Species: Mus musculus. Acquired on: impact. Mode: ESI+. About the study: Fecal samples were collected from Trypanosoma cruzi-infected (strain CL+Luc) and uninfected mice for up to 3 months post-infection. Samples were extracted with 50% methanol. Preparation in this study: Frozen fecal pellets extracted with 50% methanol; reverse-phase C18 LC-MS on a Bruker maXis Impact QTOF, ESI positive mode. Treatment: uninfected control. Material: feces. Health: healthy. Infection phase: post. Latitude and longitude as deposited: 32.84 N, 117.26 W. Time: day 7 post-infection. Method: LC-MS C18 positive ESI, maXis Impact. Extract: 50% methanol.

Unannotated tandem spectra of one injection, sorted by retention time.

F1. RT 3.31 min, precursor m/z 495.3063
```text
Masse 100.0798 Int. 14
Masse 112.1161 Int. 26
Masse 129.1419 Int. 16
Masse 155.1212 Int. 39
Masse 213.0938 Int. 9
Masse 225.0934 Int. 29
Masse 229.2046 Int. 10
Masse 253.0881 Int. 12
Masse 271.0992 Int. 10
Masse 350.1763 Int. 19
Masse 421.2131 Int. 39
Masse 422.2174 Int. 12
Masse 452.2561 Int. 29
Masse 453.2582 Int. 11
Masse 466.2714 Int. 100
Masse 467.2746 Int. 36
Masse 478.2715 Int. 45
Masse 479.2740 Int. 15
```

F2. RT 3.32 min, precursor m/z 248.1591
```text
Masse 84.0858 Int. 11
Masse 91.0588 Int. 10
Masse 104.0661 Int. 5
Masse 107.0530 Int. 12
Masse 112.1163 Int. 22
Masse 113.0742 Int. 11
Masse 119.0531 Int. 6
Masse 120.0602 Int. 8
Masse 131.0526 Int. 12
Masse 155.1214 Int. 64
Masse 179.0890 Int. 7
Masse 182.0759 Int. 7
Masse 197.0983 Int. 5
Masse 207.0829 Int. 6
Masse 210.0699 Int. 14
Masse 211.0760 Int. 5
Masse 225.0933 Int. 100
Masse 226.0980 Int. 12
```

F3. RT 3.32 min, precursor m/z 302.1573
```text
Masse 70.0703 Int. 3
Masse 110.0746 Int. 3
Masse 114.0593 Int. 8
Masse 116.0747 Int. 7
Masse 120.0846 Int. 3
Masse 125.0744 Int. 3
Masse 130.0686 Int. 11
Masse 132.0843 Int. 36
Masse 133.0877 Int. 3
Masse 136.0801 Int. 3
Masse 142.0679 Int. 7
Masse 143.1210 Int. 3
Masse 144.0849 Int. 7
Masse 159.0948 Int. 100
Masse 160.0983 Int. 9
Masse 170.0622 Int. 15
Masse 231.1232 Int. 4
Masse 285.1262 Int. 4
```

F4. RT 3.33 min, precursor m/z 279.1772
```text
Masse 84.0856 Int. 9
Masse 86.1012 Int. 100
Masse 103.0588 Int. 10
Masse 117.0623 Int. 4
Masse 120.0842 Int. 74
Masse 129.1051 Int. 5
Masse 130.0690 Int. 14
Masse 130.0901 Int. 10
Masse 132.0848 Int. 10
Masse 142.0701 Int. 7
Masse 146.0647 Int. 5
Masse 147.1171 Int. 8
Masse 159.0956 Int. 20
Masse 166.0907 Int. 15
Masse 167.1085 Int. 6
Masse 170.0618 Int. 27
Masse 191.0736 Int. 7
Masse 262.1482 Int. 5
```

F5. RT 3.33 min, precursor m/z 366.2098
```text
Masse 72.0866 Int. 35
Masse 107.0542 Int. 20
Masse 110.0761 Int. 34
Masse 120.0842 Int. 83
Masse 128.1106 Int. 99
Masse 129.1085 Int. 17
Masse 132.0841 Int. 17
Masse 136.0795 Int. 54
Masse 144.0828 Int. 17
Masse 156.0829 Int. 15
Masse 159.0946 Int. 61
Masse 166.0890 Int. 100
Masse 170.0634 Int. 17
Masse 173.1322 Int. 73
Masse 199.1844 Int. 14
Masse 206.1200 Int. 23
Masse 267.1373 Int. 58
Masse 364.2609 Int. 17
```

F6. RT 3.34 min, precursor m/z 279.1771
```text
Masse 69.0753 Int. 10
Masse 84.0854 Int. 9
Masse 86.1011 Int. 100
Masse 87.1047 Int. 6
Masse 103.0576 Int. 5
Masse 107.0518 Int. 4
Masse 110.0745 Int. 8
Masse 120.0847 Int. 67
Masse 121.0883 Int. 5
Masse 130.0677 Int. 7
Masse 130.0910 Int. 3
Masse 132.0841 Int. 11
Masse 142.0691 Int. 4
Masse 159.0953 Int. 12
Masse 166.0886 Int. 9
Masse 167.1111 Int. 4
Masse 170.0628 Int. 15
Masse 191.0706 Int. 7
```

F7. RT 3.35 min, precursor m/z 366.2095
```text
Masse 72.0853 Int. 20
Masse 84.0851 Int. 13
Masse 86.1005 Int. 14
Masse 107.0534 Int. 21
Masse 110.0748 Int. 19
Masse 120.0836 Int. 39
Masse 127.1255 Int. 20
Masse 128.1104 Int. 100
Masse 129.1114 Int. 13
Masse 130.0675 Int. 12
Masse 136.0786 Int. 41
Masse 159.0952 Int. 31
Masse 166.0889 Int. 45
Masse 173.1326 Int. 25
Masse 206.1213 Int. 13
Masse 220.1358 Int. 15
Masse 267.1363 Int. 18
Masse 364.2614 Int. 18
```

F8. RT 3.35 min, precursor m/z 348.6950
```text
Masse 70.0707 Int. 6
Masse 74.0658 Int. 7
Masse 86.1004 Int. 37
Masse 101.0753 Int. 11
Masse 110.0746 Int. 55
Masse 120.0842 Int. 14
Masse 130.0520 Int. 7
Masse 136.0805 Int. 10
Masse 142.1259 Int. 24
Masse 143.1206 Int. 11
Masse 156.0806 Int. 6
Masse 169.1367 Int. 6
Masse 187.1474 Int. 100
Masse 188.1519 Int. 17
Masse 201.1299 Int. 6
Masse 207.0692 Int. 12
Masse 306.1187 Int. 8
Masse 324.1342 Int. 7
```

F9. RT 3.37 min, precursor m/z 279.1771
```text
Masse 69.0747 Int. 8
Masse 84.0861 Int. 10
Masse 86.1010 Int. 100
Masse 87.1041 Int. 7
Masse 107.0522 Int. 13
Masse 110.0748 Int. 14
Masse 120.0842 Int. 55
Masse 130.0706 Int. 7
Masse 159.0971 Int. 10
Masse 163.0818 Int. 7
Masse 166.0894 Int. 9
Masse 167.0868 Int. 8
Masse 170.0621 Int. 9
Masse 175.0387 Int. 8
Masse 191.0740 Int. 15
Masse 193.0478 Int. 27
Masse 209.0418 Int. 17
Masse 237.0367 Int. 8
```

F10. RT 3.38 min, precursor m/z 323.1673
```text
Masse 84.0851 Int. 11
Masse 86.1016 Int. 13
Masse 96.0854 Int. 8
Masse 110.0749 Int. 10
Masse 120.0839 Int. 25
Masse 124.0798 Int. 100
Masse 125.0815 Int. 8
Masse 136.0784 Int. 26
Masse 164.0728 Int. 11
Masse 166.0892 Int. 8
Masse 177.0688 Int. 12
Masse 182.0836 Int. 8
Masse 212.1130 Int. 10
Masse 230.1207 Int. 8
Masse 241.0388 Int. 9
Masse 246.1169 Int. 14
Masse 262.1559 Int. 8
Masse 287.0179 Int. 20
```

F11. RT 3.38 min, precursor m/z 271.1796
```text
Masse 84.0860 Int. 18
Masse 107.0532 Int. 100
Masse 108.0557 Int. 6
Masse 110.0759 Int. 6
Masse 112.1160 Int. 32
Masse 113.0735 Int. 9
Masse 121.0689 Int. 13
Masse 129.1416 Int. 8
Masse 135.0472 Int. 18
Masse 149.0620 Int. 6
Masse 150.0706 Int. 53
Masse 151.0762 Int. 9
Masse 155.1212 Int. 54
Masse 163.0786 Int. 25
Masse 165.0938 Int. 21
Masse 191.0727 Int. 45
Masse 192.0763 Int. 6
Masse 206.1208 Int. 11
```

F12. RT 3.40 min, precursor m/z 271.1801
```text
Masse 84.0850 Int. 18
Masse 107.0530 Int. 100
Masse 108.0570 Int. 7
Masse 112.1160 Int. 38
Masse 113.0751 Int. 11
Masse 121.0685 Int. 10
Masse 129.1432 Int. 6
Masse 133.0683 Int. 6
Masse 135.0480 Int. 18
Masse 148.0536 Int. 6
Masse 150.0710 Int. 52
Masse 151.0759 Int. 8
Masse 155.1216 Int. 44
Masse 163.0793 Int. 21
Masse 165.0936 Int. 21
Masse 191.0732 Int. 46
Masse 206.1203 Int. 10
Masse 223.0298 Int. 6
```
